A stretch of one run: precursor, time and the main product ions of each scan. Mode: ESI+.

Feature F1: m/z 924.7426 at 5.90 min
  164.9306: 10
  168.0368: 15
  278.1740: 6
  531.8061: 8
  552.1171: 6
  625.0864: 7
  748.8354: 8
  778.9347: 6
  779.8361: 6
  804.8365: 5
  806.8060: 7
  816.9335: 8
  826.5696: 5
  833.8152: 7
  870.6815: 5
  873.5933: 6
  908.7826: 6
  922.0098: 100
  922.1462: 12
  922.2182: 6
  923.0027: 35
  923.1373: 8

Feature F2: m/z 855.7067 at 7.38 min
  93.1086: 9
  104.1073: 9
  125.0000: 7
  132.9888: 10
  134.9989: 12
  140.0673: 11
  148.0392: 8
  184.0719: 100
  185.1119: 8
  253.0398: 8
  254.8296: 8
  260.9494: 8
  272.0935: 7
  286.0772: 7
  310.9352: 7
  329.8455: 7
  385.3424: 8
  463.2375: 7
  478.6989: 8
  496.0068: 8
  584.9520: 7
  700.6921: 7

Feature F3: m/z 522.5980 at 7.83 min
  80.9475: 12
  140.0595: 14
  148.0516: 13
  161.9626: 13
  162.0446: 14
  164.9259: 13
  168.0346: 15
  170.9659: 12
  177.0769: 14
  188.1870: 12
  218.1336: 12
  252.0485: 13
  269.3010: 11
  269.9931: 13
  270.3067: 16
  282.8391: 13
  337.0921: 15
  340.3557: 15
  503.3134: 11
  504.9649: 12
  520.2629: 14
  522.5970: 100

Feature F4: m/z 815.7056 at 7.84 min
  73.9193: 12
  86.0954: 12
  172.0369: 13
  176.0705: 13
  184.0738: 100
  189.0171: 15
  244.8854: 15
  249.9542: 13
  250.9168: 13
  274.0917: 12
  298.0258: 15
  322.9723: 13
  339.2883: 12
  352.8761: 15
  384.9417: 14
  431.0071: 14
  467.9015: 13
  509.0788: 15
  551.0446: 12
  584.0406: 13
  585.9254: 13
  637.0231: 13

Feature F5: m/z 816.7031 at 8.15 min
  184.0715: 100
  185.0781: 8
  186.0494: 7
  196.8723: 9
  208.8880: 10
  256.8177: 9
  256.9637: 8
  323.9120: 11
  340.2973: 13
  362.9317: 9
  374.7400: 7
  386.8037: 9
  415.9443: 9
  433.0186: 10
  435.8029: 9
  546.3079: 9
  615.0579: 7
  629.5380: 9
  630.6807: 7
  646.7321: 7
  691.4936: 10
  762.7607: 7

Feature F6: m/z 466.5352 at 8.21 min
  114.9237: 12
  135.0002: 10
  161.0906: 14
  168.0394: 15
  190.0511: 10
  216.0186: 12
  217.1010: 11
  217.9248: 7
  240.1545: 12
  242.2849: 8
  270.3095: 11
  270.9734: 13
  296.1508: 9
  305.0048: 8
  321.2305: 12
  322.8858: 18
  347.0330: 11
  362.6968: 13
  363.0338: 9
  432.8571: 7
  463.3619: 13
  466.5327: 100

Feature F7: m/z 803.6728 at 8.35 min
  132.9852: 8
  135.0933: 8
  136.9062: 8
  157.0993: 8
  178.1978: 8
  184.0718: 100
  184.1027: 17
  185.8899: 9
  233.0247: 8
  284.1046: 8
  298.9843: 8
  331.9825: 10
  332.1977: 9
  358.8653: 8
  474.7509: 11
  527.2104: 8
  538.4758: 9
  549.0914: 9
  652.6316: 9
  675.7106: 9
  759.6309: 8
  803.6714: 12

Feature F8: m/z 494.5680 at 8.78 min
  67.9586: 17
  85.1003: 16
  91.0563: 15
  96.9199: 19
  106.9622: 16
  111.0807: 18
  140.8981: 15
  147.9910: 15
  167.0540: 21
  184.8892: 22
  196.9811: 16
  220.1108: 15
  242.8516: 17
  243.0313: 18
  251.0472: 19
  254.8363: 15
  278.9971: 17
  300.8150: 16
  301.9850: 15
  488.3205: 17
  492.5520: 18
  494.5648: 100

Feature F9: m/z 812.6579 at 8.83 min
  124.0507: 11
  162.0509: 10
  164.0002: 12
  184.0721: 100
  185.0854: 10
  233.0318: 17
  240.8452: 10
  265.2415: 10
  308.1445: 13
  339.2802: 10
  374.2627: 12
  399.4757: 13
  437.8221: 11
  489.0852: 12
  496.9597: 12
  508.7774: 10
  514.2581: 10
  546.5961: 11
  607.2734: 10
  629.5330: 11
  677.0687: 10
  730.2826: 12

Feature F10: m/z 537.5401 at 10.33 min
  96.1352: 4
  104.0064: 4
  116.9834: 4
  133.0335: 4
  135.0127: 4
  142.8307: 4
  179.1228: 4
  216.9192: 4
  238.9095: 5
  242.8443: 5
  268.0374: 4
  281.2943: 17
  282.2788: 100
  283.2823: 12
  284.2850: 6
  284.3301: 4
  299.3053: 38
  300.3147: 10
  310.3007: 4
  317.8808: 4
  358.7754: 4
  519.5208: 4

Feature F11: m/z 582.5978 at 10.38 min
  70.0393: 16
  87.0463: 15
  138.9047: 19
  158.9639: 16
  177.0694: 15
  190.9080: 19
  197.2330: 18
  204.0898: 16
  206.9053: 16
  233.0281: 18
  235.9627: 14
  242.8494: 15
  254.2537: 15
  254.2854: 19
  281.2965: 34
  282.2799: 100
  283.2853: 53
  299.3116: 54
  300.3020: 16
  380.8581: 19
  537.5368: 15
  538.5366: 27

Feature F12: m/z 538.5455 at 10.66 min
  80.9504: 13
  195.0998: 10
  217.0106: 10
  242.1214: 10
  242.8471: 10
  268.2614: 10
  278.9245: 10
  281.2958: 23
  282.2787: 100
  283.2858: 13
  284.3390: 12
  284.8185: 10
  285.3253: 9
  299.3024: 24
  300.3058: 16
  344.9666: 10
  375.1601: 10
  468.2454: 11
  493.5506: 18
  500.2720: 12
  520.5864: 11
  536.6148: 59

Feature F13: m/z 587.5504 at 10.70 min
  87.9757: 6
  120.9857: 6
  127.0891: 6
  133.9862: 6
  163.0013: 6
  190.0238: 5
  192.9176: 6
  193.0529: 6
  208.8851: 8
  216.9212: 16
  226.9544: 9
  230.0688: 6
  256.9160: 6
  300.3153: 5
  302.0403: 6
  316.0250: 5
  323.1682: 5
  346.8777: 6
  377.3421: 5
  384.8474: 6
  523.4047: 6
  587.5497: 100

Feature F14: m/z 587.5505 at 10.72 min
  80.9547: 11
  135.0078: 9
  148.9286: 9
  163.0005: 19
  171.9978: 9
  174.0505: 10
  190.0242: 9
  198.8552: 10
  216.9238: 15
  218.9595: 12
  227.1986: 9
  233.0170: 9
  244.2046: 9
  244.8419: 8
  253.9521: 10
  288.8959: 9
  293.1316: 10
  314.1095: 8
  352.3907: 9
  401.0593: 9
  585.5323: 12
  587.5520: 100

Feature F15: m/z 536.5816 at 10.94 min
  82.9504: 9
  86.9293: 11
  87.9759: 8
  90.9768: 10
  152.0084: 8
  163.0168: 8
  185.8844: 9
  214.2608: 9
  245.0099: 9
  253.0311: 9
  275.1394: 9
  281.2931: 30
  282.2780: 56
  282.3192: 10
  283.2803: 16
  286.0647: 8
  299.3047: 15
  302.9502: 10
  333.1294: 9
  511.7736: 9
  534.1481: 9
  536.5830: 100

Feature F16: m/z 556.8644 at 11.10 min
  82.9451: 57
  95.0837: 61
  104.0146: 57
  158.9664: 44
  162.0339: 50
  162.0516: 53
  184.9780: 44
  196.8676: 42
  200.8623: 51
  216.9237: 70
  226.9482: 100
  233.0222: 57
  240.0355: 63
  242.2892: 46
  283.3149: 51
  292.8703: 44
  300.8094: 54
  351.1724: 47
  387.2434: 55
  414.2653: 45
  495.5758: 45
  520.2281: 42

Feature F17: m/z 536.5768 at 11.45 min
  95.0851: 10
  122.9724: 11
  158.9605: 9
  162.9934: 12
  184.8861: 10
  190.0208: 9
  206.8894: 9
  207.1445: 11
  216.9247: 14
  282.2784: 21
  283.2798: 13
  284.2900: 10
  288.9457: 9
  299.3022: 11
  315.2017: 11
  317.2520: 9
  332.9359: 11
  333.1246: 9
  343.2251: 10
  344.7737: 11
  520.5426: 9
  536.5778: 100

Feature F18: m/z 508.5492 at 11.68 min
  82.9449: 11
  90.9767: 10
  96.9239: 10
  110.9315: 14
  134.0244: 12
  147.0181: 13
  158.9609: 13
  160.0329: 12
  167.0130: 12
  176.0941: 14
  176.9658: 13
  184.8882: 21
  204.0750: 13
  216.9242: 14
  254.2803: 23
  267.1261: 11
  312.0461: 12
  382.1422: 10
  406.2793: 10
  469.2222: 11
  505.5188: 11
  508.5465: 100

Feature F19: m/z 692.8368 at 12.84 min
  151.0124: 15
  153.1033: 15
  158.9158: 16
  158.9609: 29
  163.0022: 15
  190.0185: 15
  206.8912: 18
  216.9231: 57
  218.9196: 33
  226.9512: 100
  227.1625: 16
  233.0259: 21
  240.2658: 14
  266.0712: 14
  268.8436: 14
  280.7834: 20
  295.8914: 17
  311.8655: 16
  315.8946: 15
  352.8907: 24
  362.9226: 16
  507.8367: 14

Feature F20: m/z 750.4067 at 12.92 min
  90.9747: 25
  158.9624: 34
  185.0773: 12
  206.8938: 13
  213.1184: 12
  218.9142: 28
  226.9477: 36
  252.8758: 12
  342.7765: 15
  347.9634: 12
  379.0123: 14
  387.4532: 13
  420.8863: 15
  501.9001: 14
  521.7416: 13
  548.7968: 14
  693.3456: 13
  709.3846: 100
  709.4379: 13
  710.3873: 27
  711.3821: 24
  713.4005: 14

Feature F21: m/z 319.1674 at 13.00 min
  141.1768: 7
  142.0521: 8
  149.0717: 7
  171.0839: 7
  184.8855: 7
  212.1035: 8
  213.1125: 55
  214.1155: 7
  222.0827: 8
  231.0864: 8
  236.1000: 22
  237.1143: 40
  238.1081: 14
  238.1316: 9
  253.1037: 8
  262.1163: 8
  265.1221: 7
  274.1443: 7
  278.1419: 14
  279.1336: 8
  306.0478: 9
  319.1677: 100

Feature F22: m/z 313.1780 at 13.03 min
  110.0519: 17
  128.0482: 13
  147.0594: 13
  147.1148: 12
  149.0867: 12
  172.0897: 23
  186.0662: 12
  189.1080: 23
  191.0863: 12
  196.0830: 13
  196.1121: 13
  199.1022: 18
  213.1158: 32
  214.1110: 18
  226.1097: 16
  228.1346: 12
  230.1356: 100
  232.1456: 16
  235.1112: 12
  247.1181: 14
  254.1381: 16
  255.1354: 12

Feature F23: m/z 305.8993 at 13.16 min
  83.0643: 13
  131.8616: 15
  174.8957: 14
  179.8794: 20
  181.8568: 14
  188.8801: 15
  190.8693: 17
  197.8900: 20
  199.8907: 23
  207.8924: 16
  208.8804: 59
  209.8905: 15
  210.9184: 15
  213.8866: 13
  215.9006: 45
  215.9274: 14
  223.2333: 15
  224.9099: 16
  226.8931: 100
  228.8888: 18
  233.9141: 16
  282.8755: 23

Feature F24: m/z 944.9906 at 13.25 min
  234.9126: 60
  351.3834: 63
  357.8635: 40
  552.7297: 65
  680.6479: 46
  683.3839: 60
  699.1733: 59
  730.6589: 37
  748.5859: 47
  753.2980: 43
  767.5946: 81
  780.5642: 60
  786.7189: 53
  790.5541: 39
  807.5861: 77
  836.5736: 43
  841.4968: 58
  849.0796: 100
  865.8030: 37
  866.8328: 32
  906.7531: 32
  944.9880: 92

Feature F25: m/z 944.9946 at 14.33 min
  163.0648: 35
  166.0458: 48
  176.0255: 27
  231.0590: 39
  253.1414: 41
  540.8438: 24
  614.7082: 24
  641.9034: 30
  653.9056: 24
  678.8651: 43
  732.6216: 45
  744.9843: 28
  766.7192: 39
  771.6481: 30
  778.8657: 31
  785.5708: 26
  810.7472: 35
  833.6267: 38
  835.0048: 38
  859.7538: 41
  908.5199: 31
  944.9954: 100

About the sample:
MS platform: maXis
Sample: method: C18 reversed-phase, positive ESI, maXis qTOF; run type: blank
Data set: Cross Sectional CF Sputum Samples
Tags: cystic fibrosis, sputum
MassIVE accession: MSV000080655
